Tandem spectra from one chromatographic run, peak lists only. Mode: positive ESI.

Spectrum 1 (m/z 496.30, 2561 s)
102.43:15 116.11:19 158.96:24 159.97:18 198.96:15 226.95:34 264.04:17 294.94:23 295.00:15 362.92:25 427.32:17 451.62:18 496.30:100 496.38:19

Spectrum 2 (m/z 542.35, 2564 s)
120.97:66 141.09:58 142.58:77 149.05:57 251.10:78 267.99:61 338.97:57 474.33:59 523.25:55 538.87:69 540.36:100 540.83:86 541.99:72 542.12:57

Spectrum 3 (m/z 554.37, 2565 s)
142.94:34 163.03:30 226.95:31 351.10:27 415.22:26 417.23:27 455.33:27 486.92:27 487.21:29 517.33:34 551.28:27 551.35:28 551.92:42 554.38:100

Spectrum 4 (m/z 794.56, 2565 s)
48.15:41 121.10:39 159.37:39 183.16:45 184.07:55 266.29:38 316.29:42 553.03:49 652.54:39 653.54:90 653.59:82 784.60:44 792.55:55 794.57:100

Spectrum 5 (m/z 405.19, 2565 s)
125.00:18 135.00:35 140.04:18 184.07:47 185.08:18 250.17:20 263.24:21 270.97:23 294.21:18 315.41:17 343.36:18 402.33:34 403.22:22 405.20:100

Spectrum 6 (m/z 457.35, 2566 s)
114.00:38 137.05:37 148.95:29 198.01:35 226.95:30 303.16:40 370.88:36 413.29:32 421.23:35 455.33:31 457.26:30 457.30:31 457.35:100 457.39:45

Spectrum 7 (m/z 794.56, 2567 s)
69.18:32 109.40:26 130.16:24 135.01:29 135.03:24 184.07:65 652.52:31 653.55:100 654.55:22 655.56:22 658.63:29 727.37:22 791.48:29 794.55:56

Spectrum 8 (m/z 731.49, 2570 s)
109.10:33 313.20:35 362.93:30 440.21:34 495.26:49 551.33:30 582.38:29 634.20:30 665.51:42 667.53:42 686.44:33 687.44:53 731.48:100 731.58:27

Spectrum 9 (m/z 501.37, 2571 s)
158.96:35 159.97:43 226.15:49 226.95:96 467.30:48 467.79:36 480.35:37 495.70:36 498.82:38 499.37:42 499.46:41 499.81:43 501.31:41 501.37:100

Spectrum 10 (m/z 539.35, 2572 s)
129.99:23 158.96:31 188.10:22 282.28:31 299.06:20 362.92:19 367.24:19 409.29:20 432.73:18 515.33:30 521.34:23 521.59:21 537.33:21 539.35:100

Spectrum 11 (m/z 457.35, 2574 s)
151.02:37 191.11:34 246.11:37 259.24:25 343.19:23 372.17:25 390.32:24 399.81:29 411.21:29 454.28:26 455.19:28 455.24:34 455.28:27 457.35:100

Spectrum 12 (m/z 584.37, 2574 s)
180.88:36 430.92:39 479.79:41 520.31:47 521.74:43 532.35:37 534.84:35 553.69:35 554.37:36 554.42:48 554.86:86 580.39:39 581.86:39 584.37:100

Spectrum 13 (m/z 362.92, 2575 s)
147.55:31 158.96:46 215.00:22 217.20:22 226.95:100 228.96:24 268.30:30 307.10:25 360.35:24 361.15:27 363.15:24 363.21:27 363.26:22 363.30:31

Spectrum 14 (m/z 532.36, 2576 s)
194.07:70 220.12:72 261.00:80 404.25:72 466.82:86 467.52:67 495.32:66 496.30:73 496.38:86 529.37:89 529.54:66 532.34:100 532.41:89 532.49:77

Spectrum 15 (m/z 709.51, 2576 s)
184.08:43 226.96:30 241.93:39 371.16:43 495.27:35 496.26:34 640.47:34 641.52:100 642.50:95 643.50:71 643.55:45 644.53:38 664.46:34 709.49:83

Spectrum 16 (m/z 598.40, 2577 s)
146.98:14 210.13:15 362.94:12 466.80:13 498.89:15 533.37:13 536.30:16 541.32:13 573.40:12 591.36:12 595.40:13 598.40:100 598.48:18 598.51:14

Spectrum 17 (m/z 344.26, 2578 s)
98.81:20 99.02:17 214.09:15 223.07:14 226.03:19 240.27:18 241.28:18 276.23:12 290.99:13 303.08:10 327.22:13 339.65:13 342.24:17 344.26:100

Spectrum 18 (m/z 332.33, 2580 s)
91.00:27 91.05:22 129.99:27 197.98:15 226.95:20 233.92:15 235.12:17 240.28:19 262.40:19 263.16:21 317.29:21 330.19:16 330.31:21 332.34:100

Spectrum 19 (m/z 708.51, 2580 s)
120.98:46 184.08:54 199.01:45 238.49:54 495.25:44 495.30:49 598.22:51 607.41:48 641.51:100 642.52:48 644.50:76 663.45:49 682.74:53 705.51:49

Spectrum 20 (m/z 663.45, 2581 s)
131.12:39 243.94:37 277.18:35 388.22:40 526.22:37 597.46:39 607.39:58 608.40:40 627.38:40 628.40:40 648.57:50 660.50:38 661.48:59 663.46:100

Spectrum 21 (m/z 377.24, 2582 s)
88.65:19 122.27:27 152.07:28 164.15:21 174.94:23 175.96:23 189.09:29 198.15:34 242.93:18 286.13:20 333.21:25 374.35:18 377.19:25 377.24:100

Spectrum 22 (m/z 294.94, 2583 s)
57.45:50 72.14:39 96.16:38 131.60:33 158.96:66 163.93:32 219.09:30 226.95:100 248.17:48 266.17:30 269.88:31 279.15:33 293.13:41 295.09:58

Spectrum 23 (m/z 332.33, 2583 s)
47.87:24 95.08:22 106.61:26 171.11:22 177.16:19 197.98:21 199.02:27 220.29:24 224.39:25 240.26:35 240.90:25 271.17:21 332.22:28 332.34:100

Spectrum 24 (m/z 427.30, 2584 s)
134.05:22 158.96:33 172.43:18 192.79:21 210.56:25 213.14:20 226.95:23 227.21:17 248.08:19 386.32:19 393.32:20 425.31:38 427.25:17 427.30:100

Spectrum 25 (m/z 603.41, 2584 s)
167.98:16 195.00:19 196.98:17 219.10:20 362.93:17 545.39:18 555.31:17 575.62:25 577.14:19 599.89:30 600.30:20 601.41:18 603.33:22 603.41:100

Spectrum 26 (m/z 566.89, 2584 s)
158.96:65 158.98:36 219.50:45 226.96:74 362.93:100 390.18:36 532.35:45 532.89:42 563.32:53 563.86:40 564.32:39 564.36:38 565.32:37 565.37:46

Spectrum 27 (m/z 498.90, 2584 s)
96.64:25 158.97:82 226.95:100 276.13:25 352.11:28 362.93:36 365.16:26 455.16:41 457.12:28 459.12:26 496.31:37 496.82:84 497.28:29 497.32:35

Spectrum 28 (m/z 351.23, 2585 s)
185.87:19 241.35:3 270.34:11 331.31:26 333.29:19 334.28:17 348.12:9 348.31:9 349.18:17 349.27:33 351.23:100 351.29:45 351.53:9

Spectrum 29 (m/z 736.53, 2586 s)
184.08:73 352.23:79 362.35:54 435.20:57 554.36:50 666.52:64 668.53:52 671.56:67 732.48:64 733.47:52 733.49:51 734.56:55 736.50:100 736.52:72

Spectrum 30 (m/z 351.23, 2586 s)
116.05:14 152.69:17 247.28:15 249.19:25 258.55:16 286.96:15 291.16:15 334.15:18 334.27:17 335.31:18 349.18:34 351.13:19 351.23:100 351.29:19

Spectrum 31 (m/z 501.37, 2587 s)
120.96:15 226.95:23 234.72:19 337.14:17 339.23:16 381.47:23 434.15:17 437.85:16 441.23:21 477.22:16 498.36:16 499.37:29 501.38:100 501.48:24

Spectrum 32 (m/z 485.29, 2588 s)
90.99:18 162.05:18 210.12:22 267.11:16 327.22:17 351.23:16 386.25:14 418.24:16 482.34:14 482.73:15 482.81:53 483.35:15 483.37:16 485.30:100

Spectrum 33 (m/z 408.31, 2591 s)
122.07:46 152.82:38 164.10:37 184.07:56 184.10:44 197.15:40 221.17:72 235.15:38 236.17:52 248.17:38 250.18:100 251.18:39 362.31:53 406.35:43

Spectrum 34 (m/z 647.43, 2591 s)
209.21:17 226.94:15 262.25:17 263.26:15 264.26:24 377.24:38 378.24:22 381.26:16 513.23:27 576.42:20 626.58:33 644.59:24 644.89:17 647.43:100

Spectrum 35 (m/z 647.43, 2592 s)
165.10:18 187.14:19 264.27:19 377.24:40 378.25:18 379.26:17 467.81:18 513.23:37 582.36:17 630.63:18 634.42:17 645.42:18 645.48:27 647.44:100

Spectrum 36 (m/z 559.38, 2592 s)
134.99:19 146.99:24 149.05:19 226.95:21 352.24:25 360.62:21 387.29:23 473.34:19 491.28:21 515.32:29 555.85:27 556.38:43 559.38:100 559.50:24

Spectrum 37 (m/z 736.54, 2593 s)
334.31:48 377.25:55 406.22:53 489.30:48 556.40:58 576.36:57 667.52:78 668.54:64 732.49:71 733.52:100 734.16:56 734.53:50 736.49:62 736.54:74

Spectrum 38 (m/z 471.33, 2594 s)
48.16:22 172.12:16 188.11:16 197.98:14 199.02:14 227.91:14 307.21:14 344.45:14 344.98:15 394.38:14 467.79:14 468.29:16 469.32:24 471.33:100

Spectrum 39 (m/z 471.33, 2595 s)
108.88:25 145.03:26 154.32:24 155.01:31 184.88:23 259.13:26 406.32:25 407.29:25 410.68:30 455.30:23 461.97:23 469.09:27 469.37:29 471.33:100

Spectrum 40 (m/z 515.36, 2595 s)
158.96:12 192.58:13 216.11:14 242.92:21 317.17:15 377.24:23 378.25:12 419.25:12 443.26:13 512.31:14 513.32:11 513.35:13 515.14:11 515.36:100

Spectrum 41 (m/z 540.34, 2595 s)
96.40:31 121.10:30 135.00:34 136.00:34 141.08:32 182.83:39 253.24:30 333.94:31 407.21:31 413.32:60 468.28:34 525.34:30 537.35:45 540.34:100

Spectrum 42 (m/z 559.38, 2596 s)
288.29:35 330.88:41 398.92:36 402.36:31 458.49:33 474.36:35 495.17:34 516.32:31 526.81:38 536.97:39 551.28:33 555.89:40 556.38:32 559.38:100

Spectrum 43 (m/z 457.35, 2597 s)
149.00:19 205.08:23 213.89:20 286.06:23 297.17:22 320.95:20 389.22:19 390.83:22 418.89:21 455.14:19 455.17:23 455.21:24 457.35:100 457.40:22

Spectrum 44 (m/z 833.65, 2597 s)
141.10:27 146.98:39 164.01:24 173.11:24 184.07:29 226.95:57 294.91:25 376.93:27 650.58:60 695.58:24 776.60:25 830.65:38 833.52:29 833.64:100

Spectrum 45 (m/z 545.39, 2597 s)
120.47:48 132.04:42 133.06:47 135.12:42 141.08:67 149.04:43 149.08:48 151.04:41 271.98:40 481.25:42 510.83:43 510.86:46 543.39:100 545.40:77

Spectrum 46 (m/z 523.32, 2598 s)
166.60:42 182.97:26 184.07:27 211.05:27 256.29:39 294.95:35 388.23:36 463.29:26 488.33:39 521.33:30 521.44:27 523.33:100 523.46:27 523.61:33

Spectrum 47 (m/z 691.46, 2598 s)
141.09:39 226.96:42 229.88:39 381.29:35 420.89:35 506.28:43 511.85:39 552.48:39 605.42:38 658.40:36 687.45:60 688.44:52 691.45:100 691.50:53

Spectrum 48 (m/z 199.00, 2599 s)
55.67:21 66.14:18 72.48:21 89.72:20 130.97:18 132.96:46 143.00:20 148.98:48 150.97:22 158.97:58 159.00:22 160.97:32 185.13:20 199.00:100

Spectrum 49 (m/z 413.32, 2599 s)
109.04:15 126.09:28 159.05:17 295.09:17 319.33:17 351.24:19 370.73:20 372.16:18 395.31:22 410.33:15 411.30:16 413.28:41 413.32:100 413.38:22

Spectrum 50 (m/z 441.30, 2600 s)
155.18:26 158.96:24 294.83:21 361.31:27 374.30:21 377.03:27 438.26:21 438.32:20 439.25:21 439.29:51 439.78:23 441.29:100 441.31:24 441.37:20

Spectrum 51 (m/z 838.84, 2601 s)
114.91:36 146.98:34 165.16:33 167.98:35 173.07:57 184.07:51 226.95:100 362.93:81 428.29:33 702.84:67 702.88:47 702.98:35 836.68:66 838.60:59

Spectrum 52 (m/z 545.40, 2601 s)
135.01:22 135.11:21 142.94:23 149.07:30 270.98:37 320.19:21 377.29:24 413.33:45 471.96:21 525.37:31 526.39:21 527.38:23 545.40:100 545.46:33

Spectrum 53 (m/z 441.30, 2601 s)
241.80:42 298.27:35 299.07:38 345.02:40 373.15:30 377.24:32 391.14:36 397.99:49 399.32:32 399.38:41 436.60:33 439.25:34 441.24:29 441.29:100

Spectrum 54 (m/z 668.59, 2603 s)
146.12:31 226.95:31 265.28:32 311.34:33 329.48:33 377.25:34 430.91:33 462.86:33 510.86:29 665.42:39 665.49:38 666.58:53 668.59:100 668.93:29

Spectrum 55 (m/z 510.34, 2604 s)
129.98:22 142.94:25 203.10:23 254.25:23 263.42:30 369.32:22 378.90:22 441.29:36 445.26:24 447.36:24 468.22:22 477.67:33 507.34:23 510.34:100

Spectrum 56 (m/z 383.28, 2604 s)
96.07:20 182.02:20 184.06:21 234.47:15 315.08:23 327.17:28 368.22:16 371.32:23 381.27:29 381.30:40 381.38:21 381.41:23 383.20:26 383.28:100

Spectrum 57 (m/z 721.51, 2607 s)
184.07:23 205.14:26 226.95:42 243.94:23 259.16:29 369.30:23 414.29:24 518.56:28 554.37:23 590.70:25 685.45:100 686.47:25 719.53:33 721.48:59

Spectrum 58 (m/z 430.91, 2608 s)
90.98:46 158.96:33 158.98:46 186.76:34 226.95:95 227.57:39 228.97:46 293.16:36 294.94:43 331.19:47 390.20:38 428.23:53 428.31:100 430.78:46

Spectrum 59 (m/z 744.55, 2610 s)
97.11:25 123.12:25 135.00:29 184.07:24 226.98:25 235.49:25 603.53:95 604.53:46 605.54:63 606.56:42 741.46:25 741.56:25 742.56:36 744.55:100

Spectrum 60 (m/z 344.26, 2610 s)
88.03:30 129.08:19 130.17:19 130.59:31 185.14:25 198.21:21 208.16:23 240.26:32 241.27:32 257.20:29 327.23:22 330.12:23 342.19:21 344.26:100

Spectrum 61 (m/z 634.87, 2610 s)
61.40:39 158.96:62 226.95:96 226.97:58 362.93:36 430.92:100 498.91:43 503.28:33 533.34:34 533.39:38 565.35:52 566.57:49 631.43:33 633.34:43

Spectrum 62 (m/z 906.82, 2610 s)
226.95:100 294.93:31 378.23:25 532.39:24 553.23:33 634.91:24 702.86:37 721.49:28 770.88:41 778.60:25 836.70:25 837.68:25 904.67:30 906.51:25

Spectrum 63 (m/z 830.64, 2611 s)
83.63:24 146.98:33 173.07:21 184.07:33 226.96:33 250.29:20 430.92:21 547.33:20 623.12:22 651.57:28 667.64:26 774.58:31 826.64:24 830.65:100

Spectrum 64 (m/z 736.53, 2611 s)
125.00:50 184.07:50 185.07:61 222.36:61 226.95:100 280.17:76 339.30:56 496.28:53 590.46:51 664.46:53 733.50:55 733.53:70 734.47:67 736.50:56

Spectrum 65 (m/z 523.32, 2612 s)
166.09:34 211.16:34 270.32:37 283.27:43 298.92:34 327.20:29 337.23:33 357.92:29 361.01:36 424.32:31 489.32:33 521.32:34 523.33:100 523.37:31

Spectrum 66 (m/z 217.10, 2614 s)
122.38:30 146.98:36 199.11:30 217.11:100 217.17:28

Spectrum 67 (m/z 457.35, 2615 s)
47.38:8 148.97:9 166.05:10 172.12:10 172.14:8 218.15:13 252.97:12 313.96:10 414.27:12 431.05:8 453.74:12 455.37:12 457.35:100 457.42:14

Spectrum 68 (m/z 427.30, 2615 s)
102.37:29 128.15:26 150.36:27 154.00:29 158.96:34 226.95:90 277.60:29 329.25:28 364.33:27 385.23:27 424.79:30 425.17:27 425.29:71 427.30:100

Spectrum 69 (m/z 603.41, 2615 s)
56.67:23 158.97:19 180.70:25 180.98:20 226.95:28 226.97:23 227.95:21 229.00:35 330.93:21 517.37:38 532.36:24 572.41:20 601.47:33 603.41:100

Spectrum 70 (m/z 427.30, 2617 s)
87.80:14 158.97:18 165.09:20 226.95:53 248.24:16 255.07:15 263.37:13 273.05:21 358.14:12 385.26:11 397.80:13 424.26:14 425.30:17 427.30:100

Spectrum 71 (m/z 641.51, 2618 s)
162.06:43 243.95:39 372.16:34 401.18:34 495.06:35 575.37:37 599.50:35 639.41:37 639.49:100 639.58:36 641.30:34 641.43:44 641.43:49 641.50:39

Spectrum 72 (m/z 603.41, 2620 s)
129.99:39 198.96:32 226.95:33 268.30:36 269.01:36 329.27:33 362.91:31 401.93:37 465.22:30 517.38:30 517.40:33 562.34:30 601.52:30 603.40:100

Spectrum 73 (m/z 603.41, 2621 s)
45.37:27 129.99:22 196.99:24 213.04:23 226.95:21 250.07:21 394.24:25 436.30:28 518.39:23 569.86:22 570.88:29 599.96:23 603.40:100 603.45:34

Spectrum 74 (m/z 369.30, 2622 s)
87.07:6 97.00:7 105.00:6 116.06:6 141.08:6 184.07:6 268.11:7 297.05:6 314.01:6 336.25:7 367.30:6 369.19:6 369.25:8 369.30:100

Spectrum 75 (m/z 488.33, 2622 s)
135.01:35 250.30:31 296.29:32 352.91:34 353.27:28 389.33:30 403.28:32 417.30:30 464.56:30 467.34:30 485.35:59 486.19:28 486.75:29 488.33:100

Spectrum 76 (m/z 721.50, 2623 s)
50.50:35 60.44:43 85.54:35 159.15:37 226.96:83 279.28:39 279.67:45 338.95:38 504.20:38 548.37:37 577.53:44 631.29:35 685.44:100 721.51:58

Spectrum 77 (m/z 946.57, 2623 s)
52.95:43 144.58:38 164.94:39 502.26:42 517.61:43 580.28:35 751.55:43 798.25:55 810.60:100 810.68:46 811.61:43 879.56:35 942.60:36 943.99:39

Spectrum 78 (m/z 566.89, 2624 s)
125.90:18 158.97:24 158.99:18 226.96:100 294.94:30 361.39:20 362.93:83 430.91:37 530.47:18 532.36:73 532.86:61 533.37:33 534.36:23 565.30:28

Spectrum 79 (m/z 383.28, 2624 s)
142.13:44 173.04:39 190.55:48 262.68:31 284.29:37 303.31:38 321.32:58 338.34:40 339.33:51 339.36:45 381.28:42 381.31:61 383.28:86 383.28:100

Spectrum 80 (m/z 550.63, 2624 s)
210.05:48 298.38:39 363.91:39 436.96:40 481.25:37 518.85:89 547.36:43 547.86:47 548.35:41 548.47:39 550.29:37 550.33:39 550.44:48 550.63:100

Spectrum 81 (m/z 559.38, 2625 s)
124.54:34 216.92:31 226.95:59 354.88:33 423.25:40 466.85:46 523.79:37 539.40:30 555.84:37 557.12:37 557.44:58 559.39:100 559.44:34 559.53:34

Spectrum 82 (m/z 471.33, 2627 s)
130.99:31 135.00:33 197.98:23 199.95:25 215.95:23 265.96:43 268.95:20 270.97:24 288.32:24 403.26:39 438.78:30 471.10:25 471.25:34 471.33:100

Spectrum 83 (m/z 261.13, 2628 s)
55.68:23 153.86:13 165.13:31 178.98:22 180.98:18 186.95:6 187.03:26 247.11:24 247.14:35 259.13:24 261.01:18 261.13:100

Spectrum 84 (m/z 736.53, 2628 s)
184.08:43 204.47:39 226.96:37 311.34:37 430.92:44 495.25:44 659.79:40 665.54:44 669.52:40 732.48:100 732.49:46 732.59:39 733.51:49 736.50:97

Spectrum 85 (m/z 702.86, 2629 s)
58.65:36 158.96:100 226.95:75 339.29:82 362.93:39 364.27:30 430.92:82 498.90:54 499.88:30 561.52:45 566.90:39 567.89:43 702.50:53 702.55:51

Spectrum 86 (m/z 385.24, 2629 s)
95.09:43 97.10:33 107.08:28 170.16:36 191.20:23 230.09:35 289.07:26 315.01:23 324.33:45 338.34:50 348.27:25 383.28:100 385.23:79 385.28:28

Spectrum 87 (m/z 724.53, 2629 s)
164.01:37 209.19:40 287.21:35 305.31:41 430.91:35 599.24:33 653.37:32 682.52:35 685.43:72 686.44:100 687.42:37 687.45:43 721.49:38 724.53:70

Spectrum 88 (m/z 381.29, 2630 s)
78.71:47 110.10:33 142.12:39 158.96:39 177.50:33 243.94:31 245.08:37 269.51:37 312.05:36 338.34:34 381.23:32 381.26:47 381.30:100 381.34:37

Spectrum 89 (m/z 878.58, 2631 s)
70.80:31 135.00:35 171.20:30 226.95:32 265.95:31 349.62:33 403.24:30 627.53:34 751.51:55 752.52:52 810.61:30 829.47:31 876.62:31 878.59:100

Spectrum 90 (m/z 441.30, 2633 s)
75.86:43 230.90:41 344.65:50 370.10:51 401.46:48 406.22:44 438.30:64 438.35:48 438.49:45 438.80:85 439.38:45 441.22:40 441.30:100 441.35:78

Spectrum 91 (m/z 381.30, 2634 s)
168.96:92 175.03:81 264.27:90 267.13:73 317.86:100 338.34:83 338.37:67 341.31:65 355.33:81 379.28:79 379.34:73 381.19:60 381.24:63 381.30:85

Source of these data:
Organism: Mus musculus
Instrument: maXis
Sample: material: intestine
Study: Autism MIA mouse model 20140808
